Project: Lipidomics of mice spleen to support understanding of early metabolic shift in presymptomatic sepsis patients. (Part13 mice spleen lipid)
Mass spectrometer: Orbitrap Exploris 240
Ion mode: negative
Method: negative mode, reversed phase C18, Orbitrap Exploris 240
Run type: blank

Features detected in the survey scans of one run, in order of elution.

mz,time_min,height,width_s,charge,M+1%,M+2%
655.159,2.92,2.5e4,5,-,-,-
304.902,2.92,2.4e4,5,-,-,-
757.024,2.93,5.4e4,4,1,56,64
794.029,2.93,3.3e4,3,-,-,-
774.989,2.93,3.1e4,3,-,-,-
793.110,2.93,3.0e4,4,-,-,-
645.131,2.93,2.7e4,4,-,-,-
211.831,2.93,2.3e4,41,-,-,-
590.835,2.94,2.9e4,7,-,-,-
706.758,2.94,2.8e4,15,-,-,-
784.765,2.94,2.5e4,10,-,-,-
212.882,2.95,2.2e4,22,-,-,-
223.028,2.96,2.3e4,3,-,-,-
306.859,2.96,2.3e4,6,-,-,-
432.856,2.99,2.1e4,9,-,-,-
482.166,3.01,4.7e4,4,-,-,-
518.141,3.01,2.6e4,3,-,-,-
484.163,3.02,3.3e4,3,-,-,-
666.060,3.02,2.1e4,24,-,-,-
426.103,3.03,4.8e4,5,-,-,-
428.100,3.03,4.0e4,5,-,-,-
258.916,3.03,2.7e4,9,-,-,-
414.079,3.03,2.3e4,6,-,-,-
384.161,3.04,5.4e4,6,1,27,-
467.189,3.04,4.8e4,5,-,-,-
374.132,3.04,3.0e4,8,-,-,-
355.158,3.05,4.7e4,6,-,-,-
356.164,3.05,2.4e4,3,-,-,-
210.884,3.06,2.5e4,30,-,-,-
519.850,3.07,2.3e4,10,-,-,-
420.841,3.11,3.2e4,7,-,-,-
299.919,3.11,2.8e4,11,-,-,-
299.905,3.11,2.2e4,29,-,-,-
473.270,3.14,4.2e4,3,-,-,-
295.044,3.14,4.1e4,40,-,-,-
465.247,3.14,3.6e4,24,-,-,-
522.195,3.14,3.1e4,41,-,-,-
506.132,3.14,2.9e4,14,-,-,-
256.822,3.14,2.3e4,8,-,-,-
564.148,3.14,2.3e4,7,-,-,-
526.849,3.14,2.2e4,6,-,-,-
774.808,3.14,2.1e4,25,-,-,-
541.149,3.15,5.4e4,4,-,-,-
543.145,3.15,4.5e4,3,-,-,-
309.174,3.15,3.2e4,37,-,-,-
359.973,3.15,2.7e4,91,-,-,-
625.803,3.15,2.5e4,8,-,-,-
492.195,3.15,2.5e4,3,-,-,-
505.172,3.15,2.4e4,3,-,-,-
455.141,3.15,2.3e4,29,-,-,-
545.141,3.15,2.2e4,3,-,-,-
544.184,3.15,2.1e4,15,-,-,-
495.109,3.16,3.8e4,17,-,-,-
514.164,3.16,3.1e4,18,-,-,-
545.271,3.16,3.0e4,3,-,-,-
513.169,3.16,2.9e4,21,-,-,-
440.909,3.16,2.1e4,19,-,-,-
505.137,3.17,3.6e4,59,-,-,-
486.160,3.17,3.0e4,3,-,-,-
265.887,3.17,2.8e4,39,-,-,-
234.912,3.17,2.5e4,32,-,-,-
201.941,3.17,2.1e4,6,-,-,-
297.004,3.20,2.9e4,8,-,-,-
495.844,3.20,2.4e4,33,-,-,-
635.090,3.21,2.5e4,5,-,-,-
500.140,3.21,2.3e4,31,-,-,-
379.156,3.23,2.4e4,71,-,-,-
497.106,3.23,2.3e4,10,-,-,-
281.854,3.23,2.2e4,5,-,-,-
490.112,3.23,2.1e4,14,-,-,-
665.138,3.24,3.5e4,3,-,-,-
393.172,3.25,2.4e4,39,-,-,-
244.849,3.26,2.3e4,31,-,-,-
263.772,3.26,2.1e4,3,-,-,-
848.059,3.27,3.2e4,3,-,-,-
829.134,3.29,2.9e4,3,-,-,-
644.787,3.30,3.4e4,26,-,-,-
850.057,3.30,2.8e4,3,-,-,-
238.932,3.30,2.4e4,97,-,-,-
462.879,3.30,2.2e4,25,-,-,-
566.835,3.31,3.0e4,15,-,-,-
517.112,3.31,2.9e4,50,-,-,-
250.980,3.31,2.7e4,57,-,-,-
291.884,3.33,2.4e4,37,-,-,-
359.871,3.33,2.3e4,4,-,-,-
352.854,3.36,3.1e4,19,-,-,-
447.106,3.37,2.6e4,19,-,-,-
693.970,3.39,3.5e4,5,-,-,-
700.002,3.40,5.6e4,5,1,56,81
681.942,3.40,2.3e4,4,-,-,-
234.912,3.42,3.1e4,20,-,-,-
490.112,3.42,2.1e4,16,-,-,-
258.952,3.43,2.5e4,26,-,-,-
381.859,3.43,2.3e4,44,-,-,-
528.863,3.44,2.4e4,22,-,-,-
323.900,3.45,2.5e4,108,-,-,-
279.857,3.45,2.4e4,19,-,-,-
211.831,3.45,2.2e4,24,-,-,-
458.129,3.46,2.2e4,33,-,-,-
491.359,3.49,2.7e4,22,-,-,-
273.918,3.50,2.2e4,50,-,-,-
535.289,3.51,3.4e4,73,-,-,-
520.832,3.51,2.9e4,18,-,-,-
712.775,3.51,2.4e4,9,-,-,-
515.115,3.52,4.3e4,45,-,-,-
324.942,3.54,2.4e4,13,-,-,-
280.905,3.55,2.4e4,64,-,-,-
625.804,3.55,2.2e4,21,-,-,-
503.140,3.56,5.4e4,66,-,-,-
681.078,3.57,2.5e4,3,-,-,-
790.782,3.57,2.4e4,11,-,-,-
243.947,3.57,2.3e4,27,-,-,-
525.866,3.58,2.5e4,24,-,-,-
774.808,3.61,2.7e4,11,-,-,-
439.888,3.61,2.3e4,23,-,-,-
526.849,3.61,2.3e4,33,-,-,-
298.156,3.62,2.4e4,26,-,-,-
285.853,3.63,3.0e4,23,-,-,-
329.085,3.63,2.3e4,35,-,-,-
305.899,3.63,2.2e4,12,-,-,-
467.190,3.64,2.2e4,37,-,-,-
447.106,3.65,2.7e4,9,-,-,-
608.331,3.65,2.2e4,7,-,-,-
410.813,3.66,2.1e4,6,-,-,-
353.200,3.69,2.4e4,10,-,-,-
250.145,3.70,2.5e4,34,-,-,-
565.282,3.71,5.1e4,34,-,-,-
608.193,3.71,2.4e4,36,-,-,-
514.832,3.71,2.2e4,9,-,-,-
354.913,3.72,2.9e4,9,-,-,-
867.128,3.74,5.1e4,3,-,-,-
868.048,3.74,3.0e4,4,-,-,-
807.041,3.74,2.9e4,3,-,-,-
271.228,3.74,2.3e4,6,-,-,-
719.149,3.75,5.0e4,3,1,64,88
239.060,3.75,4.4e4,4,-,-,-
806.041,3.75,3.1e4,3,-,-,-
304.903,3.75,2.7e4,7,-,-,-
223.028,3.76,3.1e4,5,-,-,-
343.910,3.76,2.3e4,6,-,-,-
311.875,3.76,2.2e4,15,-,-,-
359.871,3.82,2.4e4,14,-,-,-
500.141,3.82,2.4e4,5,-,-,-
514.832,3.82,2.1e4,6,-,-,-
774.808,3.83,2.8e4,29,-,-,-
234.158,3.83,2.4e4,44,-,-,-
334.939,3.83,2.3e4,15,-,-,-
362.940,3.84,2.2e4,37,-,-,-
367.907,3.87,3.5e4,9,-,-,-
227.796,3.87,3.2e4,9,-,-,-
482.811,3.87,3.1e4,7,-,-,-
315.965,3.87,3.0e4,7,-,-,-
328.904,3.87,2.2e4,28,-,-,-
576.175,3.87,2.1e4,39,-,-,-
233.915,3.87,2.1e4,9,-,-,-
550.798,3.89,2.8e4,9,-,-,-
254.917,3.89,2.6e4,148,-,-,-
473.852,3.90,3.3e4,32,-,-,-
514.164,3.91,2.5e4,39,-,-,-
420.841,3.92,4.2e4,6,-,-,-
429.877,3.92,3.8e4,7,-,-,-
318.937,3.92,3.1e4,27,-,-,-
452.845,3.92,2.7e4,16,-,-,-
299.919,3.92,2.7e4,51,-,-,-
323.997,3.92,2.4e4,5,-,-,-
262.857,3.92,2.4e4,39,-,-,-
299.905,3.92,2.1e4,29,-,-,-
436.877,3.93,2.3e4,20,-,-,-
219.950,3.95,2.5e4,24,-,-,-
508.817,3.96,2.7e4,6,-,-,-
441.892,3.96,2.3e4,7,-,-,-
336.930,3.96,2.3e4,46,-,-,-
450.845,3.96,2.3e4,5,-,-,-
562.817,3.96,2.3e4,8,-,-,-
544.184,4.00,2.3e4,33,-,-,-
616.839,4.00,2.2e4,11,-,-,-
306.909,4.01,2.2e4,23,-,-,-
412.192,4.02,4.8e4,5,-,-,-
495.221,4.03,4.2e4,5,-,-,-
402.163,4.03,3.7e4,4,-,-,-
384.194,4.03,2.8e4,5,-,-,-
445.238,4.03,2.8e4,5,-,-,-
442.110,4.03,2.5e4,3,-,-,-
201.941,4.03,2.4e4,7,-,-,-
432.857,4.03,2.2e4,9,-,-,-
456.131,4.04,5.8e4,8,-,-,-
504.115,4.04,2.7e4,5,-,-,-
370.886,4.04,2.7e4,25,-,-,-
696.793,4.04,2.5e4,19,-,-,-
280.905,4.04,2.5e4,11,-,-,-
305.900,4.04,2.4e4,45,-,-,-
539.020,4.04,2.3e4,14,-,-,-
582.820,4.04,2.3e4,6,-,-,-
514.832,4.05,2.8e4,7,-,-,-
211.831,4.05,2.2e4,20,-,-,-
218.779,4.06,2.3e4,5,-,-,-
528.864,4.08,2.3e4,18,-,-,-
525.867,4.08,2.3e4,54,-,-,-
381.858,4.10,2.8e4,10,-,-,-
201.822,4.12,2.6e4,27,-,-,-
709.109,4.13,4.5e4,3,1,63,-
720.003,4.13,3.6e4,3,-,-,-
506.133,4.13,2.3e4,7,-,-,-
687.774,4.13,2.3e4,6,-,-,-
750.050,4.15,2.3e4,3,-,-,-
739.156,4.16,3.2e4,5,-,-,-
309.174,4.17,2.5e4,5,-,-,-
508.816,4.17,2.4e4,11,-,-,-
617.226,4.20,2.3e4,6,-,-,-
225.799,4.23,5.1e4,6,-,-,-
297.908,4.23,3.5e4,34,-,-,-
495.844,4.23,2.9e4,21,-,-,-
410.812,4.23,2.2e4,5,-,-,-
275.906,4.25,2.3e4,10,-,-,-
630.804,4.25,2.1e4,9,-,-,-
315.965,4.27,3.4e4,7,-,-,-
625.803,4.27,3.0e4,31,-,-,-
412.192,4.28,2.5e4,9,-,-,-
304.903,4.28,2.2e4,5,-,-,-
320.849,4.29,2.2e4,16,-,-,-
566.145,4.30,2.6e4,16,-,-,-
253.827,4.32,2.7e4,5,-,-,-
411.882,4.32,2.5e4,10,-,-,-
608.192,4.32,2.1e4,18,-,-,-
302.899,4.33,2.7e4,51,-,-,-
354.913,4.33,2.6e4,7,-,-,-
755.961,4.34,3.4e4,7,-,-,-
774.809,4.34,2.2e4,7,-,-,-
541.839,4.35,2.4e4,23,-,-,-
767.988,4.37,5.6e4,8,1,45,-
618.786,4.37,3.1e4,6,-,-,-
566.835,4.37,3.1e4,26,-,-,-
656.808,4.37,2.6e4,22,-,-,-
273.918,4.37,2.3e4,7,-,-,-
564.148,4.37,2.2e4,15,-,-,-
258.952,4.37,2.2e4,5,-,-,-
776.019,4.38,5.0e4,7,-,-,-
774.021,4.38,4.6e4,9,-,-,-
557.816,4.38,3.6e4,12,-,-,-
757.959,4.38,2.7e4,7,-,-,-
492.832,4.39,3.1e4,13,-,-,-
753.964,4.40,3.0e4,7,-,-,-
328.880,4.40,2.2e4,28,-,-,-
452.845,4.40,2.1e4,31,-,-,-
666.060,4.41,2.5e4,14,-,-,-
775.022,4.42,3.6e4,6,-,-,-
790.783,4.42,2.3e4,9,-,-,-
519.850,4.42,2.1e4,7,-,-,-
514.833,4.43,3.2e4,8,-,-,-
359.871,4.43,2.3e4,28,-,-,-
712.774,4.44,2.7e4,59,-,-,-
508.817,4.44,2.2e4,15,-,-,-
267.847,4.45,3.1e4,73,-,-,-
265.887,4.46,2.2e4,43,-,-,-
441.892,4.47,2.2e4,13,-,-,-
343.910,4.49,2.7e4,48,-,-,-
462.879,4.49,2.3e4,33,-,-,-
329.085,4.49,2.3e4,3,-,-,-
291.884,4.50,2.8e4,29,-,-,-
564.344,4.51,5.2e4,5,-,-,-
634.821,4.51,2.7e4,73,-,-,-
617.227,4.51,2.1e4,4,-,-,-
564.148,4.52,2.1e4,5,-,-,-
238.858,4.53,2.2e4,3,-,-,-
324.882,4.54,2.8e4,15,-,-,-
505.802,4.54,2.3e4,9,-,-,-
476.851,4.54,2.2e4,6,-,-,-
233.915,4.54,2.2e4,36,-,-,-
304.903,4.55,2.4e4,20,-,-,-
238.871,4.57,2.9e4,22,-,-,-
258.952,4.57,2.1e4,23,-,-,-
774.809,4.59,2.7e4,8,-,-,-
291.200,4.59,2.7e4,15,-,-,-
323.884,4.59,2.6e4,31,-,-,-
514.164,4.59,2.2e4,11,-,-,-
203.060,4.59,2.2e4,38,-,-,-
625.803,4.59,2.2e4,10,-,-,-
780.760,4.59,2.1e4,17,-,-,-
243.956,4.60,2.2e4,20,-,-,-
250.145,4.60,2.2e4,33,-,-,-
256.822,4.60,2.1e4,13,-,-,-
420.841,4.61,2.9e4,8,-,-,-
505.138,4.61,2.6e4,15,-,-,-
222.028,4.62,2.7e4,6,-,-,-
284.899,4.63,2.2e4,25,-,-,-
302.899,4.65,2.4e4,8,-,-,-
608.330,4.65,2.3e4,11,-,-,-
473.852,4.66,2.5e4,29,-,-,-
273.918,4.67,2.2e4,8,-,-,-
696.794,4.69,2.3e4,13,-,-,-
492.831,4.72,3.8e4,10,-,-,-
298.156,4.73,2.2e4,38,-,-,-
687.773,4.74,2.4e4,9,-,-,-
336.930,4.74,2.3e4,13,-,-,-
322.873,4.74,2.2e4,22,-,-,-
393.172,4.74,2.2e4,70,-,-,-
902.113,4.75,3.1e4,5,-,-,-
541.839,4.75,2.8e4,19,-,-,-
608.193,4.75,2.6e4,27,-,-,-
304.903,4.75,2.4e4,8,-,-,-
582.880,4.75,2.2e4,33,-,-,-
225.002,4.75,2.2e4,6,-,-,-
219.950,4.75,2.2e4,11,-,-,-
447.106,4.76,2.5e4,23,-,-,-
793.168,4.77,4.9e4,4,1,61,-
907.060,4.77,4.5e4,6,-,-,-
905.062,4.77,4.2e4,3,-,-,-
457.879,4.77,3.5e4,103,-,-,-
223.028,4.77,3.5e4,5,-,-,-
362.940,4.79,3.3e4,15,-,-,-
299.919,4.79,2.7e4,54,-,-,-
201.822,4.79,2.1e4,51,-,-,-
309.174,4.80,3.0e4,40,-,-,-
267.847,4.80,2.9e4,53,-,-,-
212.947,4.80,2.3e4,37,-,-,-
420.841,4.81,5.5e4,5,-,-,-
351.942,4.81,5.4e4,3,-,-,-
203.844,4.81,4.6e4,15,-,-,-
410.812,4.81,4.4e4,5,-,-,-
233.915,4.81,4.3e4,2,-,-,-
299.905,4.81,4.3e4,5,-,-,-
361.889,4.81,4.1e4,5,-,-,-
574.177,4.81,3.8e4,40,-,-,-
618.786,4.81,3.4e4,27,-,-,-
522.195,4.81,3.2e4,6,-,-,-
359.973,4.81,3.1e4,5,-,-,-
315.965,4.81,3.0e4,19,-,-,-
293.884,4.81,2.9e4,11,-,-,-
246.965,4.81,2.9e4,21,-,-,-
318.937,4.81,2.8e4,58,-,-,-
564.148,4.81,2.5e4,7,-,-,-
381.859,4.81,2.4e4,28,-,-,-
359.871,4.81,2.2e4,18,-,-,-
222.811,4.82,3.5e4,26,-,-,-
625.803,4.82,2.4e4,16,-,-,-
244.849,4.82,2.4e4,41,-,-,-
354.913,4.82,2.3e4,35,-,-,-
608.331,4.83,2.6e4,56,-,-,-
211.949,4.85,2.6e4,22,-,-,-
656.808,4.86,2.3e4,5,-,-,-
514.163,4.86,2.2e4,4,-,-,-
634.762,4.89,2.8e4,15,-,-,-
280.905,4.89,2.7e4,13,-,-,-
544.185,4.89,2.4e4,6,-,-,-
234.158,4.90,2.6e4,7,-,-,-
432.857,4.90,2.6e4,23,-,-,-
660.825,4.91,2.9e4,44,-,-,-
248.849,4.91,2.7e4,21,-,-,-
526.849,4.92,2.3e4,17,-,-,-
564.829,4.93,2.9e4,11,-,-,-
441.891,4.94,2.4e4,10,-,-,-
305.899,4.96,2.3e4,21,-,-,-
687.774,4.96,2.2e4,29,-,-,-
320.875,4.99,2.7e4,59,-,-,-
379.156,4.99,2.1e4,16,-,-,-
452.845,5.00,2.2e4,17,-,-,-
836.778,5.00,2.2e4,6,-,-,-
564.148,5.01,2.7e4,22,-,-,-
566.146,5.01,2.3e4,11,-,-,-
238.932,5.01,2.2e4,18,-,-,-
441.892,5.01,2.1e4,9,-,-,-
525.866,5.02,2.2e4,20,-,-,-
517.112,5.03,2.2e4,7,-,-,-
306.909,5.05,2.9e4,5,-,-,-
528.863,5.05,2.3e4,3,-,-,-
250.145,5.05,2.2e4,23,-,-,-
328.881,5.10,3.3e4,43,-,-,-
508.817,5.10,3.1e4,28,-,-,-
576.175,5.10,2.7e4,19,-,-,-
232.840,5.10,2.1e4,5,-,-,-
625.804,5.11,2.3e4,5,-,-,-
216.780,5.12,2.5e4,14,-,-,-
439.888,5.12,2.2e4,15,-,-,-
306.859,5.13,2.3e4,22,-,-,-
504.804,5.13,2.2e4,4,-,-,-
265.887,5.14,2.8e4,15,-,-,-
359.871,5.14,2.6e4,11,-,-,-
299.905,5.15,2.4e4,7,-,-,-
315.965,5.15,2.4e4,10,-,-,-
222.028,5.15,2.2e4,27,-,-,-
211.831,5.17,3.0e4,30,-,-,-
367.906,5.17,2.9e4,25,-,-,-
291.884,5.17,2.7e4,11,-,-,-
505.802,5.17,2.2e4,23,3,81,-
242.852,5.18,4.9e4,115,-,-,-
381.859,5.18,2.2e4,15,-,-,-
582.819,5.19,2.8e4,16,-,-,-
530.867,5.20,2.3e4,14,-,-,-
634.821,5.20,2.2e4,9,-,-,-
522.195,5.21,2.6e4,33,-,-,-
275.906,5.21,2.4e4,30,-,-,-
329.085,5.21,2.3e4,7,-,-,-
219.950,5.21,2.2e4,33,-,-,-
582.881,5.21,2.2e4,15,-,-,-
625.804,5.22,2.2e4,11,-,-,-
500.845,5.22,2.2e4,11,-,-,-
450.845,5.22,2.2e4,22,-,-,-
447.106,5.22,2.1e4,11,-,-,-
576.174,5.24,2.7e4,5,-,-,-
343.910,5.24,2.7e4,13,-,-,-
